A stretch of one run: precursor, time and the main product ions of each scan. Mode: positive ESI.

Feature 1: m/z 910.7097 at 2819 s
283.1520	304
284.0694	298
552.3911	247
582.5135	261
626.2654	272
648.5980	559
649.5948	321
650.5673	999
726.6433	561
727.6495	285
793.6946	383
823.7437	275
826.5480	427
828.4286	294
866.1331	377
875.8019	299
892.7729	843
893.7505	690

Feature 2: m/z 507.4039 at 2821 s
207.2235	29
217.2038	23
253.1061	36
268.7578	43
305.3803	27
321.3314	38
425.2999	30
447.3969	150
448.3869	47
449.3859	60
450.2143	34
451.4395	45
461.5000	61
462.4233	27
471.5208	85
489.5123	999
490.5178	160
498.5069	63

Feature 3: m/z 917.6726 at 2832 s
287.0480	25
469.3860	555
470.3925	999
471.3797	568

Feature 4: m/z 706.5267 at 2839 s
184.0434	999
185.0173	265
186.0164	107

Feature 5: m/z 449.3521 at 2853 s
85.0766	311
86.0387	174
99.0322	237
100.0479	162
141.0597	929
142.0777	668
143.1104	145
148.9653	198
149.9668	204
150.9943	82
289.1548	439
290.1682	997
291.1746	999
307.1427	89
308.1900	279
309.2393	322
391.4134	58
431.4315	361

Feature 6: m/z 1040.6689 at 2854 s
518.5645	54
536.4454	295
554.5579	37
698.6057	73
700.3308	20
715.7208	21
723.1048	32
830.3342	44
859.6628	23
860.7152	179
878.5266	51
929.6212	78
955.5848	94
958.5942	32
967.5225	21
1017.7804	29
1022.6482	999
1023.4024	49

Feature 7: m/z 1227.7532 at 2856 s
366.3082	161
520.6320	172
675.4000	174
743.7939	142
819.7231	182
844.4892	164
867.4804	170
902.3963	175
914.9406	152
936.4580	156
957.0604	185
971.8690	162
1011.4663	272
1065.8330	236
1163.8391	360
1169.7340	442
1198.3042	167
1210.0361	999

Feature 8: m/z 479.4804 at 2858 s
109.0333	472
111.1226	371
123.0456	577
125.0467	395
137.0358	357
139.1558	291
151.0903	685
153.1298	174
165.1316	361
179.1248	316
191.2335	181
193.1538	565
207.2406	146
233.2910	134
275.2489	113
443.5197	584
461.4986	999
462.5077	135

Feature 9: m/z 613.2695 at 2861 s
203.1409	40
239.1797	674
269.2637	68
327.2939	999
339.9918	342
343.2434	26
381.4335	23
594.6845	101
595.6620	286
596.2750	989

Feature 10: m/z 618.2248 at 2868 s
240.1818	55
323.3167	70
333.3785	63
455.4409	50
503.4052	49
543.6735	54
555.6282	79
557.5067	178
558.4374	195
559.4415	302
574.9359	55
576.9839	81
581.5584	128
583.5146	118
590.5626	64
599.5889	999
600.5483	710
601.4210	125

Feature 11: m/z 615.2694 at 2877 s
203.1974	39
239.2317	391
241.2879	119
269.1671	24
270.3077	62
311.3762	24
327.3219	436
328.3361	485
329.3420	71
340.1554	104
341.0852	78
342.0750	200
502.5255	36
503.5265	21
557.5485	20
596.4412	55
597.6033	381
598.3199	999

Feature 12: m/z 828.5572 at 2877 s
146.9819	40
184.0732	999
336.1881	25
472.1778	123
490.1894	61
644.4714	30
645.4741	101
676.0529	21
684.5020	28
741.4434	40

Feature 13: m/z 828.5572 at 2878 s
184.0233	251
307.2427	56
463.3317	67
472.2836	142
629.7220	450
643.8448	67
644.5963	71
645.5524	96
741.6782	178
742.5311	52
743.7744	119
754.7208	183
768.5709	259
769.6690	999
792.7991	131
794.7249	121
810.5618	709
811.6092	330

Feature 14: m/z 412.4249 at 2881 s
167.0814	53
216.9998	139
218.0370	127
278.3347	61
300.3643	473
301.1392	601
334.4132	60
342.3948	224
352.3260	154
353.3654	71
354.2504	87
356.6565	80
366.3344	77
370.2538	67
376.4427	130
377.4498	210
394.4143	999
395.4573	572

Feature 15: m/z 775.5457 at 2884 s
155.0080	23
184.0734	999
185.0771	125
339.2896	175
576.5070	29

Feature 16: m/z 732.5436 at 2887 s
183.9559	999
184.9341	247
185.9577	109
714.6130	24

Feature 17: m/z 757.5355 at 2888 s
124.9998	66
155.0103	70
184.0732	999
185.0770	320
186.0778	243
187.0810	24
339.2894	45

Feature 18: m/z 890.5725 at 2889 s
184.0733	33
268.9807	38
286.9903	999
287.9937	155
466.0391	21
789.4263	27
803.5476	63

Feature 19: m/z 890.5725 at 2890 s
286.9383	999
287.9707	117
289.1366	62
609.5240	56
626.5745	62
659.9833	43
661.6949	47
726.5826	68
728.6074	44
789.5815	47
803.6958	150
808.5903	43
830.6628	47
831.7015	47
855.8315	52
872.6036	164
873.5005	73
874.1216	44

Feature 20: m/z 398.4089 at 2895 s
123.1249	38
170.1590	107
199.0448	120
240.2367	48
254.3094	64
269.2896	55
296.3040	38
298.3587	49
299.1604	487
300.3103	38
309.3313	69
338.2570	80
339.1181	46
340.1583	40
363.3257	64
370.3987	529
380.4043	999
381.4082	357

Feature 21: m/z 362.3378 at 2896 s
115.0074	80
151.1374	139
193.2266	130
205.2425	76
218.1454	112
235.2023	130
258.1123	86
287.1535	102
302.3164	115
304.2341	157
319.0356	164
320.3100	133
326.3534	137
327.3623	76
334.3305	233
338.8273	83
344.4019	999
345.3324	215

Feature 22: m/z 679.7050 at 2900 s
184.0733	999
185.0771	156
340.3574	473
567.3192	23

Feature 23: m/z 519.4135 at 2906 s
262.2867	83
280.3184	36
335.3164	63
393.4187	46
419.3995	57
443.3090	70
445.4831	39
459.5377	95
461.5642	46
463.3887	74
473.6621	62
474.6812	33
475.7528	37
477.5188	110
483.5309	184
487.4729	35
501.5108	999
502.5177	164

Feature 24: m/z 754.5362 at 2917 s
183.9880	999
570.6107	32
571.5651	36
694.4515	102
695.5158	280
736.6779	21

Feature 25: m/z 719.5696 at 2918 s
183.9875	999
184.8596	42
483.4736	26
701.6175	161
702.4713	28

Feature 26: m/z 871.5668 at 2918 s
95.0850	73
109.0277	60
183.9934	61
184.0744	139
189.1629	68
261.0371	221
269.2271	102
283.0188	999
287.2364	60
295.2417	119
313.2518	228
329.2506	64
343.2633	114
369.2791	182
387.2913	87
505.2330	106
589.5202	207
611.5410	778

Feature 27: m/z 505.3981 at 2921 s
379.3979	38
407.3495	63
417.4037	105
443.4489	100
445.4615	79
448.4390	207
449.4419	369
463.4986	130
469.1541	46
469.7606	50
471.4148	47
477.4938	48
486.6784	238
487.4907	999
488.3769	193
489.3476	87
497.0626	243
499.7916	43

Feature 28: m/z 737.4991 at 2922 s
184.0639	370
185.1669	117
379.3761	63
464.4955	105
482.4595	999
483.5744	824
521.4161	64
552.8497	118
596.6524	404
639.5885	232
677.6214	133
678.6931	379
679.5132	308
695.4434	65
701.8274	89
718.7626	211
719.6580	516
720.6149	207

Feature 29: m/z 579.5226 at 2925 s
123.0504	81
135.0127	99
137.0356	113
149.0724	78
151.0639	89
165.1345	69
239.2030	472
240.2043	389
247.2318	217
248.2231	206
265.2404	999
266.2391	929
267.2294	84
321.2816	227
322.3042	322
504.5586	263
505.6064	59
522.5085	61

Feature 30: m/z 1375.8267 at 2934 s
391.3062	362
483.4560	271
512.3206	430
520.4498	394
605.5349	380
705.0968	316
780.6805	318
781.6279	999
974.8282	310
1032.0328	548
1094.3535	493
1130.0461	287
1183.0547	290
1211.9170	931
1213.2009	757
1230.0543	409
1314.3589	545
1358.7903	437

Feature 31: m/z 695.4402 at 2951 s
136.8392	45
180.8180	54
184.0733	999
185.0773	303
186.0780	266
235.0791	45
363.1702	156
381.2925	60
383.7912	50
403.2014	54
423.1744	85
479.2350	396
489.4903	50
535.2980	657
570.7833	44
591.3569	218
635.5681	44
653.8378	46

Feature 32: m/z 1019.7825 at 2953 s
425.2301	251
449.2358	211
463.5563	347
498.3812	293
561.5776	292
759.4923	331
760.5390	355
797.8339	218
839.5900	197
881.6478	546
899.4229	356
934.0248	249
935.1690	263
944.3284	223
961.7496	227
983.8530	999
984.8302	344
1001.7107	568

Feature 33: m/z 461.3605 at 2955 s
83.0514	39
85.0663	389
99.0508	467
113.1383	107
141.0508	808
148.9796	163
155.0763	711
167.0416	22
289.1067	999
302.1308	45
303.1743	944
307.1819	443
321.1881	322
443.4301	38

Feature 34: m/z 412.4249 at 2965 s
216.9869	27
270.3251	22
300.3208	56
301.1252	142
351.3529	49
352.3524	40
354.3772	34
377.4606	30
383.8798	28
393.7261	82
394.4044	999
395.3723	161

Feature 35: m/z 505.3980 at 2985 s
123.1008	66
165.1577	54
333.3853	47
351.2681	41
422.9521	39
426.9968	39
431.4268	76
445.4812	117
447.4903	189
459.4613	51
461.5565	42
469.4064	85
470.2584	38
486.6552	123
487.5909	999
488.5044	171
496.2898	43
497.0551	108

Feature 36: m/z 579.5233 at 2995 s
135.0295	146
137.0492	105
149.0762	86
151.1103	104
163.1210	80
237.2203	94
238.2036	92
239.2033	495
240.2201	394
247.2387	222
248.2423	214
265.2484	872
266.2632	999
267.2597	126
321.3046	308
322.3293	447
504.5812	291
505.5423	89

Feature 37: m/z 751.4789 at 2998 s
184.0131	595
185.0482	58
393.4539	32
525.4763	24
552.6199	71
610.6404	41
647.5136	345
691.5707	24
693.6855	42
704.5090	58
705.5402	999
732.8004	165
733.6656	255

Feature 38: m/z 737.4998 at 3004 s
124.9998	23
184.0733	999
185.0770	128
327.1745	23
639.4401	148

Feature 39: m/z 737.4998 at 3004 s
183.9266	999
184.9379	79
481.1331	21
639.4924	512
678.8688	44
679.4899	270
718.7648	38
719.7057	53

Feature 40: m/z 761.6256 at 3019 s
183.9803	999
184.9676	182
523.4822	23
576.5323	57
620.7750	29
663.6079	34
703.6840	54
743.6688	126
744.6965	36

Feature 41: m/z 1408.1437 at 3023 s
685.6735	22
686.6888	33
703.7478	906
704.6720	999
705.6312	239
717.6525	33
718.6918	43
886.7606	537
887.7122	762
888.6450	235

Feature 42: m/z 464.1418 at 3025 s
95.0853	39
144.9059	27
147.0656	72
149.0449	254
150.0426	27
151.0417	107
223.0647	44
225.0449	41
227.0402	27
326.9816	44
341.0171	171
342.0187	138
343.0154	999
359.0277	117
360.0308	87
361.0261	659
412.3210	31
431.0863	136

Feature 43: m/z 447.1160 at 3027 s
147.0656	65
149.0232	187
149.0448	238
149.0621	31
150.0431	23
151.0416	85
223.0626	29
225.0477	31
225.0572	33
227.0372	27
326.9856	43
341.0169	175
342.0182	149
343.0153	999
359.0280	140
360.0290	105
361.0262	762
431.0878	152

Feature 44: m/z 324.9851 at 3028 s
95.0490	65
109.1076	48
137.1328	77
139.0991	62
149.1235	69
151.0540	46
179.0787	35
181.0756	38
199.0077	41
227.2460	34
264.3059	80
265.2283	64
267.2224	116
283.2596	69
296.2133	54
306.2787	247
307.2292	999
308.2074	40

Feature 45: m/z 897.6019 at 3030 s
637.5216	229
703.0881	77
703.7109	999
711.8336	49
712.8258	137
714.5599	73
752.4535	62
794.6927	66
810.4674	70
811.3430	61
821.5621	57
837.6130	80
839.7051	134
853.6628	59
878.9148	59
879.7382	224
880.8000	125
883.6599	57

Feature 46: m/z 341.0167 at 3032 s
81.0243	71
83.0936	34
95.0107	98
109.0284	85
111.0278	61
123.1185	55
137.1119	39
249.2891	41
265.2189	21
285.2314	202
323.2889	60
324.9942	999

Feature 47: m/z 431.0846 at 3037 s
311.3011	34
341.0068	180
342.0304	161
343.0153	999
359.0365	24
360.0687	38
360.9973	176
413.3794	21

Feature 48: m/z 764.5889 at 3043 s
183.9850	61
577.5944	78
578.5989	105
579.6183	475
623.5956	266
666.5705	39
706.6071	999

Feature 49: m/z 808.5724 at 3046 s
183.9877	999
185.0061	231
185.9734	70
623.6521	55
726.6620	145
748.7455	21
749.6964	71
790.7549	28

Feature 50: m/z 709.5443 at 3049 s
124.9999	30
184.0734	999
185.0770	348
186.0778	260
187.0812	28

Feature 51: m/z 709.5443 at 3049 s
184.0520	999
185.0182	351
186.0220	180

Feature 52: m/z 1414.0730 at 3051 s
706.7625	887
707.5911	999
708.5074	232
720.6921	123
721.6561	148
722.6423	34
889.6742	44
890.7045	65
1354.0442	41
1355.0808	22

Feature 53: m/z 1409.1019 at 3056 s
685.7280	24
703.6902	618
704.7050	321
706.6432	836
707.6410	391
717.7093	25
718.6852	22
720.6426	92
721.6785	43
886.7987	23
889.6962	999
890.7108	519

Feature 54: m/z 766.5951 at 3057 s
95.0850	28
109.1008	29
121.1011	21
124.9997	36
146.9819	601
184.0733	999
185.0773	66
186.0779	21
561.4875	273
583.4702	324
625.5199	22
668.4617	87
707.4590	40

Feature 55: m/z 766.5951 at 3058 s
184.0136	67
583.5516	179
625.6292	243
668.5823	68
707.5389	999
708.6226	698
728.6092	35
748.7716	35
749.7148	26

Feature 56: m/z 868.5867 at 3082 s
286.9848	601
584.4138	223
587.6413	272
609.6622	271
627.6792	334
661.7806	390
683.6846	944
685.4903	632
725.6579	281
728.7337	999
770.8834	235
781.7964	394
808.5939	190
809.6045	304
833.6905	300
850.0220	329
850.7026	855
851.8338	289

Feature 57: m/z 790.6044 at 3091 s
183.9680	74
604.6221	38
605.6057	236
649.5574	138
732.5733	999

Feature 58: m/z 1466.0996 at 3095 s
732.6873	600
733.6353	999
734.5789	557
746.6395	81
747.6420	143
748.6201	84
915.6575	28
916.6791	57
917.6552	43
1407.0704	55

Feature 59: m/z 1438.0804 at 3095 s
706.5703	915
720.6024	125
732.5825	999
733.5769	30
746.6202	150
889.6014	53
915.6272	68
1379.0613	51

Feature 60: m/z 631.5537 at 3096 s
145.0426	117
161.0774	114
163.1498	192
173.0798	107
175.1180	125
189.1508	114
203.1336	107
267.2560	235
268.2810	223
271.2451	156
272.2579	168
289.2810	264
290.2743	263
342.3398	125
345.3388	668
346.3313	999
347.3364	171
556.6427	230

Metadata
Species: Homo sapiens
Acquired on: LTQ Orbitrap Velos
Sample: treatment: icMERS-CoV infection; material: Calu-3 2B4 cells; method: lipidomics, positive mode; time: 0 hours
Dataset: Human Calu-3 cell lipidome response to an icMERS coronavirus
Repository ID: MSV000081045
